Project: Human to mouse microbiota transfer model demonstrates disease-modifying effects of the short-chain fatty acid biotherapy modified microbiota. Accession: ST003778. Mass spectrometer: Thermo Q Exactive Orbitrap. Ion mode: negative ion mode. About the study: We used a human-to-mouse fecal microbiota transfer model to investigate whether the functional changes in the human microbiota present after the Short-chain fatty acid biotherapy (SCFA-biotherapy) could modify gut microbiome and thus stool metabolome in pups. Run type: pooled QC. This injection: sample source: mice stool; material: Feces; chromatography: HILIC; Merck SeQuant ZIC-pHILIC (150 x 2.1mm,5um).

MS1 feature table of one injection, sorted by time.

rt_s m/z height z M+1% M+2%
915 289.140 7.5e5 1 18 -
915 312.094 5.4e5 - - -
915 115.040 5.2e5 - - -
915 239.067 4.7e5 - - -
915 286.092 4.3e5 - - -
915 193.017 4.1e5 - - -
915 157.014 4.0e5 - - -
915 169.051 2.7e5 - - -
916 171.030 2.0e6 - - -
916 190.072 4.5e5 - - -
916 321.117 4.1e5 - - -
916 401.120 4.0e5 - - -
916 458.141 3.9e5 - - -
916 210.052 3.4e5 - - -
916 253.093 2.8e5 - - -
916 423.060 2.8e5 - - -
917 159.030 1.9e6 - - -
917 374.168 1.3e6 1 18 -
917 334.033 6.2e5 - - -
918 142.051 1.1e6 - - -
918 266.077 5.1e5 - - -
918 282.065 4.8e5 - - -
918 283.097 3.7e5 - - -
918 413.108 3.2e5 - - -
918 281.033 3.2e5 - - -
918 174.023 3.1e5 - - -
919 217.083 1.8e6 1 11 -
919 251.023 8.1e5 - - -
919 329.111 5.2e5 - - -
919 187.988 3.8e5 - - -
919 187.025 3.4e5 - - -
920 131.046 3.1e5 - - -
920 323.028 1.1e6 1 13 -
920 284.044 6.9e5 - - -
920 408.096 4.0e5 - - -
920 430.156 3.5e5 - - -
920 132.013 3.2e5 - - -
920 384.188 3.0e5 - - -
921 264.109 1.8e6 1 11 -
921 198.041 6.0e5 - - -
921 232.082 3.7e5 - - -
922 230.030 1.9e6 1 11 -
922 102.056 9.4e5 - - -
922 317.110 5.1e5 - - -
922 200.068 4.2e5 - - -
922 275.077 4.2e5 - - -
922 268.049 3.9e5 - - -
923 94.981 2.5e6 - - -
923 174.088 1.6e6 - - -
923 202.036 7.9e5 - - -
923 405.071 6.3e5 - - -
923 486.091 4.8e5 - - -
923 973.185 3.2e5 1 50 -
923 126.020 3.0e5 - - -
924 424.150 3.1e5 - - -
924 331.163 2.9e5 - - -
925 243.051 2.2e6 - - -
925 224.023 1.7e6 - - -
925 137.054 6.2e5 - - -
925 491.266 5.5e5 - - -
925 347.003 3.1e5 - - -
925 249.022 3.0e5 - - -
925 476.151 2.9e5 - - -
926 259.046 1.5e6 - - -
926 304.069 6.0e5 - - -
926 293.100 5.8e5 - - -
926 432.199 3.4e5 - - -
927 244.046 1.5e6 1 14 -
927 182.046 1.0e6 - - -
927 301.116 9.7e5 - - -
927 146.082 5.6e5 - - -
927 242.078 4.1e5 - - -
927 289.093 3.1e5 - - -
928 258.038 1.3e6 - - -
928 166.014 1.0e6 - - -
928 369.129 2.8e5 - - -
929 300.085 1.5e6 - - -
929 274.105 1.4e6 - - -
929 165.056 8.5e5 - - -
929 356.098 7.5e5 - - -
929 466.123 4.5e5 - - -
929 413.131 3.9e5 - - -
930 206.997 9.2e5 - - -
930 319.097 5.0e5 - - -
930 164.000 4.2e5 - - -
930 293.045 3.1e5 - - -
930 445.193 2.6e5 - - -
930 260.089 1.3e6 1 11 -
930 274.056 5.2e5 - - -
930 434.214 3.1e5 - - -
930 246.146 3.0e5 - - -
930 203.104 2.9e5 - - -
931 90.971 1.3e6 - - -
931 252.055 7.5e5 - - -
931 250.093 3.2e5 - - -
931 208.028 2.9e5 - - -
932 336.093 2.1e6 1 30 -
932 419.131 2.1e6 1 21 6
932 402.104 1.6e6 - - -
932 343.995 7.8e5 1 19 -
932 236.031 4.2e5 - - -
932 264.051 3.9e5 - - -
932 306.082 3.3e5 - - -
932 330.143 3.2e5 - - -
933 351.039 3.7e5 - - -
934 148.033 1.0e6 - - -
934 275.125 6.4e5 - - -
934 399.046 3.2e5 - - -
935 281.126 8.4e5 - - -
935 241.093 5.6e5 - - -
935 189.052 4.9e5 - - -
935 382.136 3.1e5 - - -
935 279.108 3.0e5 - - -
936 253.057 1.1e6 - - -
936 171.041 8.5e5 - - -
936 272.077 8.4e5 - - -
936 117.011 6.2e5 - - -
936 403.107 2.8e5 - - -
937 182.013 2.6e6 - - -
937 334.126 1.4e6 1 11 -
937 366.050 7.9e5 1 14 -
937 117.008 5.6e5 - - -
938 195.041 8.1e5 - - -
938 270.121 5.4e5 - - -
938 361.125 4.1e5 - - -
938 450.199 3.0e5 - - -
939 335.146 2.4e6 1 17 -
939 90.971 1.5e6 - - -
939 285.120 1.1e6 1 17 -
939 273.145 9.9e5 - - -
939 432.174 9.0e5 - - -
939 99.009 7.5e5 - - -
939 148.061 6.5e5 - - -
939 139.001 4.4e5 - - -
939 471.085 3.9e5 2 43 -
939 210.008 3.0e5 - - -
939 303.120 2.8e5 - - -
940 346.056 1.2e6 - - -
940 260.023 2.7e5 - - -
941 117.028 6.5e5 - - -
941 117.005 6.4e5 - - -
941 117.012 5.8e5 - - -
941 117.031 4.6e5 - - -
941 444.181 2.9e5 - - -
941 212.028 1.2e6 1 17 11
941 203.067 1.1e6 - - -
941 317.147 6.1e5 1 17 -
941 260.125 6.0e5 - - -
941 207.016 5.9e5 - - -
941 284.089 2.8e5 - - -
942 167.035 1.8e6 1 9 -
942 117.027 5.6e5 - - -
942 329.147 3.6e5 - - -
942 229.083 3.0e5 - - -
943 129.019 1.8e6 - - -
943 358.162 1.8e6 1 18 -
943 322.114 6.8e5 - - -
943 251.056 5.7e5 - - -
943 222.077 4.2e5 - - -
943 389.124 4.1e5 - - -
943 393.103 2.6e5 - - -
944 210.052 5.0e5 - - -
944 295.068 4.9e5 - - -
945 132.067 1.4e6 - - -
946 443.178 1.4e6 - - -
946 343.087 3.6e5 - - -
946 330.096 3.1e5 - - -
947 162.077 1.4e6 - - -
947 223.028 8.5e5 - - -
947 111.009 8.1e5 - - -
947 154.051 7.8e5 - - -
947 266.088 5.3e5 - - -
947 365.120 2.8e5 - - -
948 405.115 2.3e6 1 17 9
948 232.046 8.4e5 - - -
948 163.040 5.6e5 - - -
948 259.082 4.7e5 - - -
948 134.047 4.5e5 - - -
948 473.150 3.9e5 - - -
948 333.059 2.7e5 - - -
949 210.992 2.8e6 1 7 5
949 313.140 1.2e6 - - -
949 233.078 1.1e6 - - -
949 230.067 6.9e5 - - -
949 154.999 4.4e5 - - -
949 181.051 3.4e5 - - -
950 305.088 2.4e6 1 10 -
950 301.103 5.9e5 1 18 -
950 369.166 5.3e5 1 28 -
950 365.099 4.1e5 - - -
950 209.012 3.0e5 - - -
951 328.017 3.2e5 - - -
952 286.068 1.2e6 - - -
952 196.070 6.3e5 - - -
952 241.002 5.7e5 - - -
952 337.078 3.4e5 - - -
952 639.109 4.9e5 1 26 -
952 321.131 4.6e5 - - -
952 460.204 2.8e5 - - -
953 296.089 1.4e6 1 15 6
953 315.131 1.2e6 1 14 -
953 367.088 6.1e5 1 18 -
953 166.015 4.0e5 - - -
953 215.056 2.9e5 - - -
953 300.071 2.9e5 - - -
954 357.105 9.4e5 - - -
954 204.981 6.3e5 - - -
955 228.063 2.8e5 - - -
955 299.099 2.6e5 - - -
956 104.035 2.7e6 1 4 -
956 218.013 1.2e6 1 9 -
956 315.071 4.0e5 - - -
956 390.115 2.7e5 - - -
957 108.042 2.6e5 - - -
958 205.035 3.1e5 - - -
959 181.014 6.4e5 - - -
960 271.105 6.1e5 1 13 -
961 282.065 6.0e5 1 24 -
961 259.141 2.9e5 - - -
962 160.025 6.8e5 - - -
962 363.091 4.6e5 - - -
962 263.077 4.4e5 - - -
962 446.189 3.4e5 - - -
962 195.030 3.1e5 - - -
962 323.134 2.9e5 - - -
963 322.045 3.1e5 - - -
964 317.147 5.1e5 - - -
964 228.172 4.9e5 - - -
965 265.057 1.1e6 1 10 21
966 349.162 7.5e5 - - -
966 281.126 5.1e5 - - -
966 217.036 4.7e5 - - -
966 116.017 3.4e5 - - -
966 319.066 3.1e5 - - -
966 231.135 2.8e5 - - -
967 216.135 9.5e5 1 11 -
967 286.061 8.6e5 1 11 -
967 221.013 3.9e5 - - -
967 246.073 3.9e5 - - -
967 239.034 2.7e5 - - -
968 232.028 1.4e6 - - -
968 291.072 1.1e6 - - -
968 258.062 1.1e6 - - -
968 236.023 5.0e5 - - -
968 261.062 3.7e5 - - -
968 278.034 3.1e5 - - -
968 157.014 2.8e5 - - -
968 243.062 2.8e5 - - -
968 190.036 2.6e5 - - -
969 223.046 1.3e6 - - -
969 289.140 6.2e5 1 15 -
969 255.051 5.5e5 - - -
969 268.086 3.4e5 - - -
970 219.062 4.6e5 - - -
970 244.142 4.2e5 - - -
970 259.130 2.7e5 - - -
971 240.051 1.4e6 1 11 -
971 359.062 1.2e6 1 18 -
971 240.019 1.0e6 - - -
971 321.087 5.8e5 - - -
971 293.046 5.8e5 - - -
971 237.007 4.0e5 - - -
971 254.034 2.7e5 - - -
971 284.024 2.6e5 - - -
972 207.051 3.1e5 - - -
972 297.061 2.8e5 - - -
972 259.023 2.7e5 - - -
973 218.067 8.6e5 - - -
973 333.059 5.5e5 - - -
974 132.067 7.9e5 - - -
974 327.157 5.1e5 1 23 -
975 259.046 2.0e6 - - -
975 301.079 3.1e5 - - -
975 145.062 2.6e5 - - -
975 421.140 4.1e5 - - -
976 167.997 1.5e6 - - -
976 332.146 1.2e6 1 16 -
976 212.022 3.2e5 - - -
976 325.078 2.7e5 - - -
977 333.083 8.1e5 - - -
977 323.062 6.0e5 - - -
977 343.089 5.3e5 - - -
977 307.115 4.7e5 - - -
978 286.003 1.6e6 1 13 -
979 221.972 5.2e5 - - -
980 306.083 3.8e5 - - -
980 130.525 3.2e5 - - -
981 122.025 5.7e5 - - -
981 241.012 2.9e5 - - -
982 247.031 4.4e5 - - -
983 230.030 2.0e6 1 9 -
983 323.146 7.0e5 - - -
983 168.030 6.7e5 - - -
983 433.182 6.1e5 - - -
983 293.100 5.1e5 - - -
983 232.130 4.0e5 - - -
983 291.120 2.7e5 - - -
984 437.141 4.8e5 - - -
986 352.088 9.8e5 - - -
986 263.060 3.8e5 - - -
987 381.214 8.7e5 - - -
987 160.949 3.4e5 - - -
987 302.147 2.7e5 - - -
988 315.131 1.0e6 1 14 -
988 189.004 6.4e5 - - -
988 282.107 3.2e5 - - -
988 322.078 2.1e6 1 29 4
988 178.072 2.0e6 1 7 -
988 421.098 4.5e5 1 17 -
988 249.007 3.3e5 - - -
988 334.078 2.7e5 - - -
989 260.034 1.4e6 1 11 -
989 355.090 4.9e5 1 16 -
991 261.146 8.2e5 1 16 -
991 131.035 6.7e5 - - -
991 286.079 3.7e5 - - -
992 295.130 9.1e5 1 17 -
992 389.168 4.7e5 - - -
992 389.132 3.5e5 - - -
993 203.067 9.4e5 - - -
993 274.105 8.1e5 1 11 -
993 161.009 4.4e5 - - -
994 274.141 9.8e5 - - -
994 270.073 5.3e5 - - -
994 202.120 5.2e5 - - -
994 96.970 4.9e5 - - -
995 290.088 2.2e6 1 14 -
995 367.198 1.0e6 - - -
995 187.025 6.2e5 - - -
995 205.017 4.2e5 - - -
995 251.140 4.0e5 - - -
995 303.131 2.9e5 - - -
996 469.203 3.1e5 - - -
998 133.000 2.6e5 - - -
999 503.161 2.2e6 1 23 8
999 347.110 3.1e5 - - -
999 116.007 2.9e5 - - -
1000 163.025 5.0e5 - - -
1000 217.005 3.3e5 - - -
1002 280.013 1.7e6 - - -
1002 260.042 6.5e5 1 9 -
1002 139.503 5.7e5 - - -
1002 316.079 4.8e5 - - -
1002 133.028 3.4e5 - - -
1002 331.126 3.0e5 - - -
1003 133.004 4.5e5 - - -
1005 300.039 3.4e5 - - -
1006 229.046 8.8e5 - - -
1006 227.020 5.8e5 - - -
1007 193.035 1.8e6 - - -
1007 247.130 1.8e6 1 12 -
1009 273.062 1.5e6 1 12 -
1009 394.184 4.5e5 - - -
1010 239.101 4.0e5 - - -
1010 300.072 3.7e5 - - -
1010 203.104 2.6e5 - - -
1011 194.997 1.5e6 1 6 5
1011 230.126 3.7e5 - - -
1011 279.018 1.4e6 - - -
1011 318.095 8.5e5 1 14 -
1011 345.214 3.4e5 1 25 -
1012 544.188 4.1e5 - - -
1013 179.056 1.2e6 1 7 -
1013 145.014 9.0e5 - - -
1013 189.052 7.2e5 - - -
1014 284.077 3.7e5 - - -
1014 446.189 3.6e5 - - -
1016 287.053 7.5e5 - - -
1018 253.039 1.5e6 1 11 5
1018 217.035 5.5e5 - - -
1018 317.207 3.9e5 - - -
1018 225.099 2.8e5 - - -
1019 289.152 1.9e6 1 14 -
1019 351.039 5.0e5 - - -
1019 360.135 3.6e5 - - -
1019 455.189 3.5e5 - - -
1019 308.075 3.4e5 - - -
1019 317.076 2.9e5 - - -
1020 275.088 6.2e5 - - -
1020 306.113 3.6e5 - - -
1021 189.004 2.7e5 - - -
1022 307.072 2.5e6 - - -
1022 433.192 3.1e5 - - -
1022 90.971 1.8e6 - - -
1022 317.084 8.3e5 - - -
1022 301.056 4.8e5 - - -
1023 263.115 8.1e5 1 14 -
1023 277.140 6.8e5 - - -
1023 635.205 5.7e5 1 27 -
1023 233.114 3.8e5 - - -
1024 450.209 1.3e6 - - -
1024 397.209 4.6e5 1 34 -
1024 343.088 3.5e5 - - -
1024 673.249 3.0e5 - - -
1025 116.959 4.8e5 - - -
1026 657.282 6.6e5 1 32 -
1027 319.151 2.8e6 1 11 -
1027 317.116 1.3e6 - - -
1027 317.108 1.1e6 - - -
1027 317.085 9.0e5 - - -
